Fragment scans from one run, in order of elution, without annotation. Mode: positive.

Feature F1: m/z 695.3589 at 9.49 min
strong, 15-100%: 184.074 | weak, 0-15%: 185.077	457.196

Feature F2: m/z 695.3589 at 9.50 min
strong, 15-100%: 184.037	185.021	457.166	621.416	635.384	637.270	677.292 | weak, 0-15%: 267.148	365.203	383.195	463.335	489.197	519.323	563.349	575.361	597.123	607.445	610.057	619.427	633.071	639.331	651.541	656.990	658.796	659.439	660.388	663.459	678.414

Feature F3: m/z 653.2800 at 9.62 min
strong, 15-100%: 541.159	597.222	653.284 | weak, 0-15%: 329.098	409.065

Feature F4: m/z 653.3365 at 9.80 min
strong, 15-100%: 181.026	369.184	447.171	541.159	597.220 | weak, 0-15%: 329.098	353.188	354.193	391.109	409.064	596.300	621.311

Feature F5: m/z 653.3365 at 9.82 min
strong, 15-100%: 369.170	447.171	597.266

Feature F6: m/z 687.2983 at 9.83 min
strong, 15-100%: 198.993	331.087	387.150	519.112	575.175	631.237	632.242	687.301 | weak, 0-15%: 388.154	576.178

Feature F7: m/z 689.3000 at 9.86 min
strong, 15-100%: 198.993	200.990	333.085	387.151	388.154	389.148	521.110	576.179	577.173	632.242	633.236	634.240	689.300 | weak, 0-15%: 239.048	331.088	332.091	390.151	519.113	520.116	575.176	578.176	631.238

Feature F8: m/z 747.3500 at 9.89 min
strong, 15-100%: 687.352	688.330	689.301 | weak, 0-15%: 739.096

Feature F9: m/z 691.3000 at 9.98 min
strong, 15-100%: 200.989	333.084	334.087	389.147	390.150	391.153	577.172	578.174	579.178	634.238	635.240	691.304 | weak, 0-15%: 201.993	335.090	521.108	522.112	523.113	633.233

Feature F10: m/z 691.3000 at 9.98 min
strong, 15-100%: 633.681	634.434	635.265 | weak, 0-15%: 578.247

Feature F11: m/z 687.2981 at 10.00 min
strong, 15-100%: 198.993	331.086	387.150	575.174	631.236	687.299 | weak, 0-15%: 519.111

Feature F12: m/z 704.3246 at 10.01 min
strong, 15-100%: 331.086	387.149	575.172	631.237	687.300 | weak, 0-15%: 99.087	133.087	160.931	198.994	203.966	221.174	309.881	351.774	454.861	535.493	540.348	574.431	578.113	610.490	649.082

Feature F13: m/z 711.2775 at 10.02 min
strong, 15-100%: 710.355	711.253

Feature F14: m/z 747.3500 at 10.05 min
strong, 15-100%: 688.430	689.356 | weak, 0-15%: 687.496

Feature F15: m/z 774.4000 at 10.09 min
strong, 15-100%: 687.330 | weak, 0-15%: 670.215	689.288	697.496	711.063	714.355	715.792	716.626	728.801	736.404	756.180	757.491

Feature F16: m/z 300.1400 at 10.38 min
strong, 15-100%: 282.184	283.154 | weak, 0-15%: 240.049	241.149	255.242	265.333	272.337

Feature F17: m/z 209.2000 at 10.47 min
strong, 15-100%: 139.157	149.040	167.037	182.228	191.079 | weak, 0-15%: 121.089	135.108	151.084	153.015	163.154	181.232	192.049

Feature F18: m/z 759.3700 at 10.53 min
strong, 15-100%: 701.376 | weak, 0-15%: 505.232	506.285	699.453	741.356

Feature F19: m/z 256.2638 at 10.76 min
strong, 15-100%: 102.098	196.107	196.980	215.116	220.233	238.229	239.126 | weak, 0-15%: 84.112	95.115	114.083	121.088	168.097	172.202	183.160	198.205	199.169	200.229	214.194	221.218	222.061

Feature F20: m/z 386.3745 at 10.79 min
strong, 15-100%: 255.248	368.271	369.240 | weak, 0-15%: 120.149	133.031	144.149	159.162	181.100	182.197	183.126	219.216	236.207	256.186	276.186	283.138	297.904	307.313	309.324	326.352	327.171	328.218	330.163	331.180	345.185	351.405	355.691	377.051	377.725

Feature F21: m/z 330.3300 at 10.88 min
strong, 15-100%: 312.306	313.269 | weak, 0-15%: 311.373

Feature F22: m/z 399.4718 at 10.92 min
strong, 15-100%: 299.100	358.424	381.225 | weak, 0-15%: 115.038	146.077	199.120	255.214	353.354	376.370	382.248

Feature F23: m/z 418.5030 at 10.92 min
strong, 15-100%: 376.456	377.460 | weak, 0-15%: 98.975	357.435

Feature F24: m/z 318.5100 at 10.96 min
strong, 15-100%: 111.128	124.153	127.138	190.246	300.284 | weak, 0-15%: 126.124	153.165	160.128	168.179	181.068

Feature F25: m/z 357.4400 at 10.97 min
strong, 15-100%: 357.439 | weak, 0-15%: 356.350	356.434	357.148	357.361

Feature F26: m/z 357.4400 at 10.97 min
strong, 15-100%: 357.438 | weak, 0-15%: 255.300	269.157	310.317	311.353	321.139	339.236	340.161

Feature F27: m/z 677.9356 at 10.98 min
strong, 15-100%: 357.439	376.456	377.460 | weak, 0-15%: 375.448

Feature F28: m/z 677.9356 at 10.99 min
strong, 15-100%: 358.444 | weak, 0-15%: 357.675	359.370	376.380

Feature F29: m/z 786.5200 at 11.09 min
strong, 15-100%: 90.969	126.087	140.032	140.982	148.150	160.083	164.932	182.994	200.085	223.208	240.094	270.064	311.296	325.320	352.963	407.916	435.253	445.223	455.489	533.229	704.699	759.100

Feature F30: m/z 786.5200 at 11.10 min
strong, 15-100%: 468.345	533.278	629.594	701.190	702.274	704.763	728.595	741.317	750.675	768.550	769.600 | weak, 0-15%: 311.298	445.417	465.825	466.988	502.555	558.478	568.600	630.439	670.654	713.701	725.967	726.743	727.610	730.446	742.547	755.169	761.039

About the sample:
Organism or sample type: Homo sapiens
Mass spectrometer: LTQ Velos ETD
Sample: clinical group: reference population, no known metabolic disease; material: cerebrospinal fluid; method: LC-MS/MS lipidomics, positive mode
Study: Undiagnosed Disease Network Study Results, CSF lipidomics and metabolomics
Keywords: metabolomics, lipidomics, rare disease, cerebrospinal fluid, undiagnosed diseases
